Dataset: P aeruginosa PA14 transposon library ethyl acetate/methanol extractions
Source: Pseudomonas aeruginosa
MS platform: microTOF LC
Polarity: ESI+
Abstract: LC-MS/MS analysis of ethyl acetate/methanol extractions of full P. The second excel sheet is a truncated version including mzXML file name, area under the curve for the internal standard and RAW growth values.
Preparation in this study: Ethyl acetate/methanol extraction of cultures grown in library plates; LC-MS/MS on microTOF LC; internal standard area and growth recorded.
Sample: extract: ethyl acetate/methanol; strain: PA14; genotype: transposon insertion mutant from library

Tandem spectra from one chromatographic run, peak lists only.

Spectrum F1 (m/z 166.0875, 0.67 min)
#,m/z,rel. int. (%)
1,77.0388,13
2,91.0558,9
3,94.0726,8
4,95.0519,17
5,103.0550,76
6,104.0611,11
7,105.0471,12
8,106.0470,7
9,117.0639,9
10,120.0816,100
11,142.9856,12
12,143.9858,9

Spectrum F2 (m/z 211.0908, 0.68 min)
#,m/z,rel. int. (%)
1,84.9579,11
2,98.0706,9
3,117.0570,11
4,134.9392,14
5,140.0553,9
6,141.0638,15
7,153.0655,7
8,154.9358,5
9,168.0665,100
10,169.0611,13
11,175.9845,10
12,181.0773,24
13,182.0786,12
14,183.0934,37
15,184.1004,9
16,191.0314,11
17,192.0017,9
18,196.0621,56
19,197.0717,9
20,211.0875,89

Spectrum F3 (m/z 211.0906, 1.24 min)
#,m/z,rel. int. (%)
1,84.9638,7
2,88.9576,7
3,98.0959,9
4,102.9716,10
5,133.9837,13
6,142.9763,11
7,155.1544,6
8,156.9698,7
9,163.9617,16
10,166.9579,7
11,168.0668,41
12,168.9674,8
13,169.0693,6
14,172.9703,10
15,174.9881,9
16,180.9486,10
17,182.0736,10
18,183.0900,41
19,187.0003,8
20,196.0598,50
21,196.9884,9
22,211.0874,100

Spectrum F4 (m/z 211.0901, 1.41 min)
#,m/z,rel. int. (%)
1,86.0986,14
2,88.9515,11
3,110.0751,12
4,120.9785,15
5,124.9719,38
6,134.9465,12
7,142.0495,13
8,153.0417,15
9,154.0685,11
10,156.0766,10
11,157.0416,18
12,168.0700,100
13,169.0729,11
14,171.1142,11
15,176.9835,18
16,182.0865,15
17,183.0883,54
18,184.1003,13
19,196.0607,50
20,197.1225,10
21,198.0902,12

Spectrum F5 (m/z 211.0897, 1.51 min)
#,m/z,rel. int. (%)
1,84.9639,10
2,122.0746,13
3,125.0361,14
4,127.0827,8
5,132.0450,11
6,133.9783,14
7,136.9456,16
8,140.9728,12
9,153.0417,8
10,167.0797,10
11,168.0690,74
12,169.0742,14
13,172.0660,8
14,182.0873,8
15,183.0938,38
16,184.1089,10
17,193.0009,9
18,194.9984,11
19,196.0615,53
20,197.0689,9
21,198.0723,9
22,211.0860,100

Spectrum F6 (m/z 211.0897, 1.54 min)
#,m/z,rel. int. (%)
1,84.9697,5
2,110.0686,5
3,117.0708,5
4,120.9927,5
5,125.9859,6
6,133.9785,13
7,141.0638,7
8,142.9837,19
9,150.9594,7
10,154.0766,5
11,154.9402,10
12,167.0614,6
13,168.0650,38
14,169.0694,6
15,169.9491,7
16,172.9620,16
17,181.0704,5
18,183.0956,12
19,192.1077,7
20,196.0638,32
21,206.0912,4
22,211.0876,100

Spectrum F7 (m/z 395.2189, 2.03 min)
#,m/z,rel. int. (%)
1,70.0656,19
2,110.0744,100
3,155.0933,63
4,183.1523,16
5,199.1116,13
6,207.1282,24
7,209.0892,17
8,211.1449,21
9,217.1186,55
10,218.1279,15
11,221.1043,15
12,244.1630,18
13,248.1102,17
14,249.1057,30
15,250.0934,14
16,266.1250,97
17,267.1279,21
18,314.1629,30
19,321.1933,22
20,328.1454,20
21,345.1619,17
22,346.1627,15

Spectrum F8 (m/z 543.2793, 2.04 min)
#,m/z,rel. int. (%)
1,130.0532,12
2,171.1143,12
3,195.0975,13
4,215.1375,100
5,216.1346,15
6,226.1236,25
7,229.1486,12
8,244.1295,31
9,249.1500,17
10,256.0430,12
11,258.1289,18
12,270.0497,13
13,277.1240,12
14,299.1821,12
15,373.1637,26
16,374.1598,12
17,379.1236,12
18,392.1728,15
19,431.3857,16
20,456.8927,15
21,466.0806,15
22,477.1913,18

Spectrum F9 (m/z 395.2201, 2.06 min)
#,m/z,rel. int. (%)
1,70.0659,16
2,110.0732,83
3,155.0931,94
4,176.0821,11
5,181.0995,9
6,208.1090,10
7,217.1174,55
8,218.1144,12
9,238.1215,7
10,248.1146,14
11,249.0978,41
12,250.1024,10
13,266.1240,100
14,267.1274,14
15,300.1414,16
16,302.1613,7
17,314.1750,14
18,322.1767,14
19,327.1548,8
20,328.1432,14
21,345.1663,9
22,346.1584,7

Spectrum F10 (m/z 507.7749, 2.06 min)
#,m/z,rel. int. (%)
1,110.0717,15
2,155.0944,20
3,181.0946,14
4,191.0815,22
5,199.1124,18
6,208.1067,16
7,209.0943,15
8,213.1243,28
9,217.1195,100
10,235.1225,24
11,249.0995,13
12,266.1268,44
13,272.1459,20
14,279.1332,18
15,314.1694,64
16,318.1627,13
17,328.1822,32
18,346.1487,25
19,363.1789,29
20,473.2216,21
21,474.2044,13
22,491.2328,14

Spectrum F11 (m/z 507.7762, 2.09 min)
#,m/z,rel. int. (%)
1,70.0683,11
2,110.0737,14
3,155.0949,8
4,181.0977,8
5,191.0830,18
6,208.1077,13
7,217.1192,100
8,218.1192,11
9,235.1203,12
10,237.1175,18
11,266.1255,34
12,300.1462,10
13,314.1704,52
14,315.1750,14
15,327.1582,8
16,345.1658,20
17,346.1549,21
18,363.1763,44
19,364.1789,11
20,473.2218,13
21,474.2131,33
22,491.2384,16

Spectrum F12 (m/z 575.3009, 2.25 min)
#,m/z,rel. int. (%)
1,70.0651,15
2,120.0806,25
3,121.0839,10
4,126.0575,18
5,198.1257,15
6,199.1173,13
7,216.0965,19
8,217.1327,86
9,218.1351,15
10,226.1206,29
11,229.1541,14
12,234.1052,14
13,245.1275,71
14,251.1481,11
15,314.1612,13
16,323.1801,10
17,326.2019,10
18,331.1622,49
19,428.2110,100
20,429.2167,13
21,442.2452,10
22,575.3035,17

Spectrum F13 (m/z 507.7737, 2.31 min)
#,m/z,rel. int. (%)
1,191.0842,30
2,192.0900,14
3,208.1050,15
4,212.1468,12
5,213.1222,24
6,217.1209,100
7,226.1299,12
8,235.1194,36
9,238.1268,13
10,249.0990,15
11,255.1414,15
12,266.1259,49
13,296.1578,12
14,312.1981,12
15,314.1734,57
16,328.6803,32
17,345.1632,22
18,363.1759,31
19,393.1641,12
20,421.1341,14
21,474.2116,21
22,475.2059,12

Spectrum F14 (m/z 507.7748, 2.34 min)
#,m/z,rel. int. (%)
1,155.0928,48
2,180.1094,24
3,181.1020,17
4,191.0809,41
5,208.1142,16
6,211.1432,25
7,213.1181,28
8,217.1194,100
9,229.1582,17
10,237.1246,23
11,246.1217,21
12,266.1251,34
13,314.1708,92
14,327.1610,19
15,328.1689,27
16,346.1548,30
17,347.1646,17
18,363.1840,37
19,443.2423,17
20,473.2101,23
21,474.2118,24
22,491.2361,29

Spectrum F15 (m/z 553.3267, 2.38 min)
#,m/z,rel. int. (%)
1,70.0716,7
2,72.0811,8
3,183.1501,22
4,211.1447,49
5,212.1050,29
6,213.1226,10
7,229.1541,100
8,230.1436,15
9,244.1290,72
10,245.1211,30
11,246.1101,7
12,267.1375,16
13,283.1451,12
14,309.1476,16
15,325.1856,18
16,326.1970,12
17,342.1440,8
18,343.2008,10
19,377.2259,8
20,423.2319,8
21,440.2503,19
22,441.2499,11

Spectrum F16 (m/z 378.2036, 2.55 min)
#,m/z,rel. int. (%)
1,70.0679,49
2,86.0989,39
3,115.0569,16
4,125.0697,14
5,157.0612,29
6,167.0842,74
7,175.0727,26
8,183.1533,17
9,184.1091,51
10,185.0913,13
11,195.0796,15
12,201.1276,14
13,203.0652,16
14,212.1023,39
15,226.1183,15
16,229.1561,100
17,230.1589,14
18,245.1306,16
19,292.1323,14
20,308.1653,17
21,309.1443,27
22,333.1342,17

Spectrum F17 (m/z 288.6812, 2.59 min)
#,m/z,rel. int. (%)
1,70.0663,25
2,83.0654,14
3,84.0441,8
4,95.0632,10
5,96.0676,10
6,110.0727,86
7,111.0719,25
8,116.0707,16
9,137.1027,8
10,145.0741,10
11,163.0655,9
12,167.0782,9
13,178.1342,88
14,179.1358,17
15,206.1280,16
16,218.0741,11
17,223.1540,100
18,224.1573,47
19,234.1203,8
20,250.0276,9
21,251.1469,34
22,286.1956,9

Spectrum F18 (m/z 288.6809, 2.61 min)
#,m/z,rel. int. (%)
1,70.0676,40
2,84.0792,9
3,86.0994,13
4,110.0712,89
5,111.0740,7
6,116.0723,18
7,130.0606,13
8,138.0658,8
9,151.1107,7
10,177.0687,8
11,178.1340,100
12,179.1361,28
13,183.1474,7
14,190.0395,11
15,206.1347,10
16,222.0644,7
17,223.1555,57
18,224.1576,16
19,232.0942,7
20,234.1193,8
21,235.1454,7
22,251.1528,26

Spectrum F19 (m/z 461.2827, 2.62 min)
#,m/z,rel. int. (%)
1,70.0653,27
2,98.0620,10
3,158.0821,7
4,169.1343,20
5,197.1330,18
6,211.0809,8
7,237.0900,7
8,249.0974,10
9,251.1382,10
10,263.1409,100
11,264.1437,27
12,314.3535,7
13,318.2203,9
14,340.1664,7
15,346.2122,6
16,347.1949,8
17,349.1955,10
18,360.1878,62
19,361.1905,10
20,364.2220,14
21,365.2171,18
22,404.4810,7

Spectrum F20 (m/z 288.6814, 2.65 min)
#,m/z,rel. int. (%)
1,70.0663,13
2,83.0653,5
3,86.0977,9
4,95.0645,11
5,110.0725,69
6,111.0775,8
7,116.0719,25
8,178.1333,100
9,179.1348,8
10,205.1407,5
11,206.1293,8
12,207.1633,4
13,223.1547,64
14,224.1568,9
15,225.1620,4
16,234.1274,8
17,251.1537,26

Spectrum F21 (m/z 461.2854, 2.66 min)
#,m/z,rel. int. (%)
1,70.0677,16
2,95.0644,5
3,109.0679,6
4,150.0056,6
5,153.0656,5
6,169.1364,25
7,197.1358,12
8,229.1510,7
9,260.0981,5
10,263.1370,100
11,264.1391,24
12,265.1389,11
13,281.1176,6
14,325.1238,6
15,345.6667,6
16,360.1956,39
17,361.1902,14
18,364.2228,12
19,366.0822,6
20,368.1419,6
21,411.0709,6
22,453.6562,6

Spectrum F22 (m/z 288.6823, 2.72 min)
#,m/z,rel. int. (%)
1,70.0670,13
2,86.0975,9
3,95.0625,6
4,110.0730,100
5,111.0745,7
6,116.0727,23
7,178.1337,66
8,179.1369,6
9,206.1298,4
10,223.1548,44
11,224.1604,10
12,251.1490,18

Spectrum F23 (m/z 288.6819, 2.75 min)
#,m/z,rel. int. (%)
1,70.0624,6
2,83.0635,9
3,93.0450,4
4,95.0588,14
5,110.0724,100
6,116.0719,40
7,178.1333,78
8,179.1355,7
9,206.1270,7
10,223.1537,45
11,224.1597,8
12,234.1254,4
13,251.1497,17

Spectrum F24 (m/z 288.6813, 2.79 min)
#,m/z,rel. int. (%)
1,70.0715,11
2,86.0956,5
3,95.0622,12
4,110.0732,94
5,116.0716,29
6,137.0726,5
7,138.0635,5
8,161.1015,8
9,178.1335,70
10,179.1250,5
11,181.1088,9
12,183.0753,6
13,206.1161,9
14,223.1557,100
15,224.1581,11
16,236.0701,5
17,241.1209,5
18,247.0560,6
19,251.1470,20
20,268.1676,5
21,270.1859,9
22,283.1302,5

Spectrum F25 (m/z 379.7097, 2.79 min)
#,m/z,rel. int. (%)
1,70.0682,12
2,71.0674,11
3,72.0838,14
4,118.0867,17
5,136.0792,14
6,147.9129,12
7,152.0613,11
8,169.1009,19
9,171.1115,12
10,201.0168,12
11,217.1327,100
12,218.1433,13
13,219.1379,11
14,227.1008,47
15,229.1152,12
16,234.1545,11
17,245.1283,23
18,253.0938,13
19,295.1168,11
20,320.1318,12
21,342.1112,11
22,344.1875,13

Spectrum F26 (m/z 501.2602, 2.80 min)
#,m/z,rel. int. (%)
1,70.0715,17
2,136.0706,15
3,155.0825,38
4,183.1502,50
5,184.0737,11
6,213.0887,44
7,217.1380,12
8,229.1036,17
9,230.1126,100
10,231.1184,14
11,233.1292,23
12,240.1702,18
13,245.1240,14
14,252.1354,18
15,261.1242,28
16,282.1657,11
17,301.1866,20
18,329.1729,13
19,337.2219,22
20,365.2251,12
21,399.2036,14
22,484.3069,12

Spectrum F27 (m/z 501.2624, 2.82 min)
#,m/z,rel. int. (%)
1,127.0896,15
2,136.0788,21
3,155.0805,35
4,183.1498,43
5,184.0760,16
6,204.1366,16
7,213.0862,34
8,217.1305,25
9,229.0975,32
10,230.1146,100
11,231.1198,14
12,233.1251,28
13,245.1306,20
14,252.1358,26
15,261.1246,14
16,269.1604,14
17,302.1510,15
18,337.2254,48
19,338.2240,15
20,365.2168,16
21,387.1999,16
22,408.1919,19

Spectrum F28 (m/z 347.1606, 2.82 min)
#,m/z,rel. int. (%)
1,91.0558,73
2,119.0497,19
3,136.0067,24
4,136.0782,100
5,147.0436,21
6,231.1214,19
7,257.1109,22
8,262.1228,25
9,267.1160,22
10,271.1266,33
11,272.1340,70
12,273.1136,19
13,276.1144,42
14,285.1223,36
15,300.1393,45
16,301.1422,70
17,302.1540,21
18,310.1511,49
19,319.1545,56
20,319.6609,19
21,323.1261,26
22,325.1424,23

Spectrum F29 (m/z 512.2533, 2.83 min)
#,m/z,rel. int. (%)
1,120.0779,17
2,136.0782,100
3,147.0461,20
4,183.1467,25
5,213.0997,15
6,217.1344,71
7,218.1407,25
8,229.1567,29
9,230.1157,62
10,233.1253,20
11,245.1219,27
12,316.1302,14
13,337.2203,24
14,349.1834,16
15,350.6896,15
16,359.2020,44
17,383.7003,30
18,394.1973,25
19,417.2262,14
20,422.7057,19
21,502.2611,21
22,503.2794,15

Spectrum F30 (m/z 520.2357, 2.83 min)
#,m/z,rel. int. (%)
1,136.0750,12
2,272.1295,11
3,301.1403,16
4,310.1443,22
5,324.1587,8
6,338.1484,8
7,345.6646,8
8,381.1787,8
9,381.6952,12
10,391.6811,43
11,392.1770,18
12,393.1810,9
13,394.1958,30
14,394.6948,8
15,406.1777,8
16,422.2063,12
17,462.7213,16
18,463.2146,13
19,475.7253,100
20,476.2215,17
21,476.7245,23
22,511.7237,18

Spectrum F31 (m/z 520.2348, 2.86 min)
#,m/z,rel. int. (%)
1,223.0916,17
2,229.1470,16
3,296.1256,15
4,338.1556,15
5,360.6637,16
6,372.6703,20
7,373.1606,18
8,381.1800,18
9,381.6894,17
10,382.1825,17
11,391.6743,67
12,392.1808,26
13,394.2010,52
14,394.7071,14
15,422.2026,19
16,430.1915,16
17,438.6855,15
18,454.2105,21
19,475.7282,100
20,476.2267,49
21,511.7147,21
22,512.2195,15

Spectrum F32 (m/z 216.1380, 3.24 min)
#,m/z,rel. int. (%)
1,158.0661,10
2,159.0695,100
3,160.0771,19
4,168.0848,7
5,172.0748,19
6,173.0712,9
7,174.1041,14
8,176.0355,17
9,184.0714,32
10,185.0879,8
11,186.0778,11
12,188.9757,8
13,214.1199,14
14,216.1387,89

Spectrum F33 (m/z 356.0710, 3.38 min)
#,m/z,rel. int. (%)
1,168.0317,7
2,179.0601,40
3,203.0189,6
4,207.0546,69
5,208.0655,10
6,219.0205,15
7,225.0637,28
8,226.0629,9
9,237.0288,20
10,250.0002,6
11,253.0480,35
12,255.0371,16
13,262.0476,14
14,263.0152,10
15,269.9135,15
16,271.0667,7
17,273.0540,100
18,274.0617,11
19,291.0631,9
20,293.1489,6
21,306.9048,6
22,317.0320,8

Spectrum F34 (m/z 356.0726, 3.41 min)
#,m/z,rel. int. (%)
1,159.0260,4
2,168.0350,4
3,179.0613,72
4,180.0636,10
5,181.0804,7
6,207.0555,77
7,208.0571,9
8,219.0232,15
9,225.0670,47
10,226.0712,7
11,237.0345,37
12,244.0423,4
13,253.0460,31
14,255.0452,50
15,256.0453,6
16,262.0539,12
17,273.0556,100
18,274.0611,15
19,275.0537,5
20,291.0640,10
21,299.0294,5
22,317.0431,13

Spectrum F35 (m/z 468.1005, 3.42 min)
#,m/z,rel. int. (%)
1,179.0591,11
2,207.0544,50
3,208.0578,8
4,219.0252,4
5,225.0661,36
6,226.0708,8
7,237.0339,12
8,244.1747,10
9,247.0494,100
10,248.0455,4
11,253.0461,65
12,254.0497,6
13,255.0445,18
14,256.0498,4
15,262.0504,24
16,273.0532,24
17,274.0582,4
18,317.0418,6

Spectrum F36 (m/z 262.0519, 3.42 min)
#,m/z,rel. int. (%)
1,111.0940,11
2,130.0459,8
3,151.9870,9
4,152.0503,8
5,159.0612,15
6,162.0554,12
7,172.0737,11
8,175.0613,27
9,179.0616,100
10,181.0759,30
11,186.0927,15
12,188.0697,10
13,197.0754,11
14,207.0571,39
15,209.8876,10
16,219.0271,19
17,225.0622,31
18,228.0080,9
19,237.0303,52
20,245.1062,10
21,255.0529,28
22,260.1656,31

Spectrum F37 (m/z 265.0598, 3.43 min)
#,m/z,rel. int. (%)
1,152.0578,4
2,153.0418,14
3,159.0334,19
4,168.0308,4
5,170.0606,5
6,171.0560,5
7,177.0770,5
8,179.0620,100
9,180.0616,24
10,181.0776,19
11,182.0736,4
12,197.0682,13
13,207.0549,75
14,208.0499,10
15,219.0219,11
16,220.0293,6
17,225.0636,43
18,237.0343,39
19,238.0426,5
20,248.0488,5
21,255.0474,39

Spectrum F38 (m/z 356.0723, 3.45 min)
#,m/z,rel. int. (%)
1,150.0211,14
2,161.0772,8
3,179.0629,50
4,180.0637,8
5,181.0700,9
6,207.0565,50
7,216.1203,12
8,219.0186,25
9,225.0687,30
10,231.9456,11
11,233.1411,8
12,237.0308,15
13,238.0328,10
14,253.0468,27
15,255.0444,63
16,262.0477,24
17,273.0546,100
18,274.0558,14
19,291.0674,16
20,292.0695,8
21,298.8735,9
22,309.8936,10

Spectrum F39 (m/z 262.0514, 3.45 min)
#,m/z,rel. int. (%)
1,117.0777,5
2,142.9780,10
3,153.0418,8
4,158.0540,6
5,159.0713,16
6,160.0756,8
7,171.0477,9
8,172.0707,22
9,175.0616,26
10,176.0663,9
11,177.0600,6
12,179.0602,6
13,181.0687,7
14,186.0913,25
15,188.0740,8
16,236.9425,7
17,237.0308,6
18,238.9089,10
19,253.0531,10
20,255.0457,6
21,259.0504,7
22,260.1630,100

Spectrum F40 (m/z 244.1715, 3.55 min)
#,m/z,rel. int. (%)
1,159.0681,55
2,160.0740,4
3,172.0751,32
4,173.0838,4
5,184.0753,17
6,185.0860,4
7,186.0883,3
8,198.0871,3
9,242.1525,8
10,244.1702,100

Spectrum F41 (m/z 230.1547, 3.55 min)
#,m/z,rel. int. (%)
1,95.0518,4
2,130.0656,7
3,158.0555,13
4,159.0689,46
5,160.0684,11
6,168.0843,17
7,169.0809,6
8,171.9739,6
9,172.0713,16
10,173.0791,5
11,183.0727,7
12,184.0767,85
13,185.0834,27
14,186.0912,27
15,187.0913,7
16,228.1400,19
17,230.1550,100

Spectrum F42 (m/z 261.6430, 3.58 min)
#,m/z,rel. int. (%)
1,93.0615,9
2,118.0693,8
3,120.9855,8
4,130.0603,10
5,146.0566,17
6,147.0665,14
7,158.0532,7
8,159.0686,100
9,161.0522,7
10,162.0585,29
11,172.0778,31
12,173.0876,8
13,175.0632,89
14,175.1398,8
15,176.0723,16
16,186.0898,38
17,188.0750,28
18,188.9665,9
19,189.0804,8
20,200.1011,7
21,231.1403,7
22,259.1470,10

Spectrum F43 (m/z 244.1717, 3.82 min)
#,m/z,rel. int. (%)
1,130.0643,3
2,146.0583,3
3,158.0596,4
4,159.0682,61
5,160.0720,9
6,168.0835,3
7,172.0770,20
8,173.0822,4
9,184.0761,7
10,185.0810,4
11,242.1542,10
12,244.1706,100

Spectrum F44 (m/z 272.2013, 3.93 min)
#,m/z,rel. int. (%)
1,158.0580,10
2,159.0694,28
3,160.0722,5
4,172.0760,33
5,173.0792,10
6,175.0597,3
7,184.0757,26
8,185.0823,14
9,186.0905,6
10,188.0654,2
11,198.0916,7
12,199.0786,2
13,202.0847,2
14,230.9276,2
15,270.1841,47
16,272.2007,100

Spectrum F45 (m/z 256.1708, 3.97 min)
#,m/z,rel. int. (%)
1,92.0621,14
2,116.0455,13
3,124.9934,10
4,158.9375,12
5,159.0685,100
6,160.0676,10
7,170.9227,12
8,172.0802,32
9,173.0962,13
10,175.0587,10
11,184.0763,38
12,185.0820,10
13,186.0776,10
14,194.9007,15
15,195.1055,14
16,197.0780,10
17,198.0959,13
18,206.1003,11
19,210.0963,12
20,234.9558,9
21,252.9428,10
22,256.1713,53

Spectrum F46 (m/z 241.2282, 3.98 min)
#,m/z,rel. int. (%)
1,114.9632,5
2,146.0660,5
3,147.1233,7
4,158.0579,11
5,159.0689,100
6,160.0705,13
7,168.0846,5
8,172.0761,20
9,173.0794,13
10,174.0872,4
11,182.0909,8
12,184.0732,24
13,185.0791,13
14,198.0886,10
15,231.0922,7

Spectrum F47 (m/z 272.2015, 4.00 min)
#,m/z,rel. int. (%)
1,130.0650,2
2,159.0683,36
3,168.0827,2
4,172.0766,17
5,173.0818,5
6,184.0751,18
7,185.0812,13
8,186.0948,4
9,198.0851,2
10,214.1198,2
11,270.1863,39
12,272.2011,100

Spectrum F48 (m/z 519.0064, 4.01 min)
#,m/z,rel. int. (%)
1,120.0690,6
2,135.1171,4
3,218.0927,5
4,229.1584,5
5,242.0622,6
6,258.1824,27
7,258.3227,5
8,260.1646,100
9,261.1580,12
10,273.2120,5
11,276.9438,4
12,287.1451,5
13,313.1226,5
14,338.8859,4
15,382.9935,5
16,393.8345,5
17,440.1545,8

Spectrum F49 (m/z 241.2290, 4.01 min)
#,m/z,rel. int. (%)
1,158.0579,22
2,159.0671,100
3,168.0847,22
4,172.0746,62
5,177.0092,15
6,184.0746,20
7,185.0854,34
8,186.0913,24
9,199.0966,14
10,200.0601,15
11,236.0604,18
12,239.2523,18

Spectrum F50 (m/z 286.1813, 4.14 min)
#,m/z,rel. int. (%)
1,130.0679,23
2,159.0691,74
3,160.0708,33
4,162.0547,15
5,167.0700,12
6,171.0698,10
7,172.0728,51
8,175.0625,26
9,176.0668,15
10,182.0628,11
11,184.0732,40
12,185.0793,14
13,186.0555,22
14,188.0665,25
15,189.0722,11
16,198.0919,54
17,213.1139,13
18,263.0984,15
19,269.9140,12
20,270.1821,15
21,284.1972,11
22,286.1786,100

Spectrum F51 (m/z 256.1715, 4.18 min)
#,m/z,rel. int. (%)
1,146.0637,8
2,157.0901,10
3,159.0690,100
4,172.0775,82
5,173.0798,12
6,174.0876,11
7,175.0639,30
8,176.0695,7
9,183.0732,7
10,184.0755,56
11,185.0826,18
12,186.0856,26
13,187.0574,7
14,189.0724,7
15,195.9616,9
16,198.9172,10
17,200.1146,14
18,202.0851,11
19,209.1040,8
20,214.1109,7
21,230.9571,7
22,256.1716,78

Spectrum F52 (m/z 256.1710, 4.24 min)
#,m/z,rel. int. (%)
1,159.0677,100
2,160.0713,19
3,168.0844,6
4,172.0775,48
5,173.0829,9
6,175.0640,17
7,184.0770,51
8,185.0857,16
9,186.0596,15
10,187.0891,4
11,188.0747,5
12,189.0862,4
13,256.1712,50

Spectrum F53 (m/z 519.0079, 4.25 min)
#,m/z,rel. int. (%)
1,172.0417,8
2,189.0637,10
3,210.0823,6
4,251.1513,7
5,257.1671,8
6,258.1867,47
7,259.1847,13
8,259.9857,5
9,260.1656,100
10,261.1687,15
11,262.1795,7
12,272.2127,8
13,310.0967,9
14,380.9018,9

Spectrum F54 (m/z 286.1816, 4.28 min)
#,m/z,rel. int. (%)
1,158.0622,26
2,159.0700,68
3,160.0730,16
4,162.0562,31
5,172.0771,18
6,173.0773,11
7,174.0602,15
8,175.0643,27
9,183.0687,16
10,184.0767,68
11,185.0794,21
12,186.0807,19
13,187.0897,14
14,198.0916,53
15,199.0987,15
16,200.1002,16
17,202.0763,16
18,212.1039,18
19,226.1235,17
20,240.1425,13
21,284.1999,39
22,286.1819,100

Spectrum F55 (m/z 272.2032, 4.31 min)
#,m/z,rel. int. (%)
1,158.0600,2
2,159.0690,40
3,160.0723,4
4,168.0818,2
5,172.0761,23
6,173.0821,5
7,184.0770,27
8,185.0830,12
9,186.0916,5
10,198.0916,4
11,270.1877,42
12,272.2029,100

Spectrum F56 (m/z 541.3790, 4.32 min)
#,m/z,rel. int. (%)
1,270.1860,100
2,271.1873,15
3,272.2010,86
4,273.2029,9
5,395.4800,5

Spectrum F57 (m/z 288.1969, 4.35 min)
#,m/z,rel. int. (%)
1,120.0411,5
2,132.0379,4
3,146.0599,6
4,158.0606,10
5,159.0677,45
6,160.0729,7
7,162.0544,9
8,172.0750,17
9,175.0590,5
10,176.0701,9
11,183.0641,9
12,184.0755,24
13,185.0839,6
14,186.0909,22
15,187.0936,6
16,188.0721,7
17,198.0913,25
18,199.0953,6
19,240.1382,5
20,270.1876,8
21,286.1805,34
22,288.1954,100

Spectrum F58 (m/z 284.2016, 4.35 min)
#,m/z,rel. int. (%)
1,130.0678,10
2,146.0608,25
3,154.0608,10
4,155.0702,8
5,158.0629,19
6,159.0672,86
7,160.0759,11
8,162.0562,15
9,172.0770,33
10,175.0641,8
11,176.0653,9
12,183.0700,19
13,184.0752,44
14,185.0820,19
15,186.0589,28
16,198.0898,24
17,199.1055,19
18,200.1066,13
19,212.1083,17
20,240.1384,14
21,268.1677,13
22,284.2002,100

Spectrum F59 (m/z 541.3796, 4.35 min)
#,m/z,rel. int. (%)
1,270.1867,100
2,271.1877,16
3,272.2010,90
4,273.2040,14

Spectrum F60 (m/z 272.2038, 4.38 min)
#,m/z,rel. int. (%)
1,159.0695,43
2,160.0729,5
3,168.0814,3
4,172.0770,18
5,173.0812,5
6,184.0772,24
7,185.0827,12
8,186.0892,6
9,198.0907,2
10,270.1868,34
11,272.2024,100
